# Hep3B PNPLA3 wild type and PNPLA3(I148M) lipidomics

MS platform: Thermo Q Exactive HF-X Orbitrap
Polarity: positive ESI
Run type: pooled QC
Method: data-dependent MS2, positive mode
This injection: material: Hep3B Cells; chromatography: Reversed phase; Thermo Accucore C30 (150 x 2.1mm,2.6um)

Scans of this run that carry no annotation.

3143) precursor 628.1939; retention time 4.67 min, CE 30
MZ | 51.996 | 58.890 | 70.913 | 89.060 | 133.086 | 302.726 | 412.433 | 482.563
abundance | 41.4 | 40.1 | 34.7 | 100.0 | 91.5 | 37.6 | 43.8 | 47.4

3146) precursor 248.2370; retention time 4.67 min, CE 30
MZ | 99.132 | 120.160 | 187.079 | 230.153 | 248.237
abundance | 15.2 | 10.6 | 9.5 | 13.8 | 100.0

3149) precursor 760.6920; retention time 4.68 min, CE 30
MZ | 89.060 | 133.086 | 152.034 | 165.210 | 203.819 | 203.927 | 255.858 | 302.787 | 323.750 | 380.042 | 384.323 | 408.764 | 566.568 | 608.203 | 700.810
abundance | 47.9 | 42.7 | 30.4 | 30.9 | 32.6 | 30.6 | 31.8 | 100.0 | 34.6 | 32.5 | 52.7 | 35.8 | 35.9 | 35.7 | 43.0

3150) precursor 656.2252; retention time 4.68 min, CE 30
MZ | 51.007 | 89.061 | 203.770 | 302.796 | 304.137 | 362.097 | 455.038
abundance | 75.7 | 82.5 | 88.1 | 100.0 | 91.8 | 92.3 | 95.9

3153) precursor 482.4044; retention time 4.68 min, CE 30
MZ | 84.041 | 89.060 | 124.835 | 133.086 | 214.964 | 214.976 | 313.773 | 407.062
abundance | 42.1 | 81.7 | 31.7 | 100.0 | 64.3 | 82.1 | 29.0 | 31.5

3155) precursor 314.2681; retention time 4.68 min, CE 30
MZ | 62.075 | 80.889 | 288.971 | 302.795
abundance | 73.0 | 71.1 | 83.3 | 100.0

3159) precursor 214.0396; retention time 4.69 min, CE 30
MZ | 55.034 | 61.981 | 65.055 | 170.203 | 191.024 | 214.040
abundance | 9.0 | 10.8 | 8.6 | 9.3 | 100.0 | 23.5

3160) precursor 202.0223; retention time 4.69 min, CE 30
MZ | 62.994 | 67.069 | 73.930 | 88.863 | 127.027 | 149.096 | 167.106 | 177.799 | 179.006 | 190.926 | 199.019 | 202.022
abundance | 12.3 | 12.9 | 12.0 | 12.1 | 14.7 | 16.0 | 28.9 | 12.4 | 100.0 | 12.2 | 12.1 | 27.7

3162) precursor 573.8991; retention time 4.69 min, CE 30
MZ | 67.016 | 68.102 | 73.908 | 200.205 | 249.759 | 302.781 | 302.801 | 306.031 | 388.992 | 504.750 | 512.001
abundance | 38.2 | 38.7 | 37.9 | 38.6 | 43.3 | 87.8 | 100.0 | 45.6 | 39.8 | 43.7 | 43.2

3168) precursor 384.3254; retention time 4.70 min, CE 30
MZ | 53.033 | 82.951 | 106.015 | 145.820 | 147.043 | 150.106 | 153.155 | 184.977 | 239.073 | 302.785 | 377.215
abundance | 22.4 | 23.9 | 23.8 | 26.2 | 21.4 | 26.6 | 22.3 | 23.0 | 23.5 | 100.0 | 26.5

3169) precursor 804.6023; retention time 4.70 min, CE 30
MZ | 97.077 | 103.869 | 112.967 | 113.152 | 134.863 | 280.071 | 292.855 | 302.795 | 452.429 | 455.221
abundance | 82.2 | 66.8 | 76.0 | 78.5 | 71.5 | 71.9 | 77.1 | 100.0 | 75.7 | 72.2

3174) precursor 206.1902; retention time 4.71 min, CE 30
MZ | 183.037 | 206.190
abundance | 17.5 | 100.0
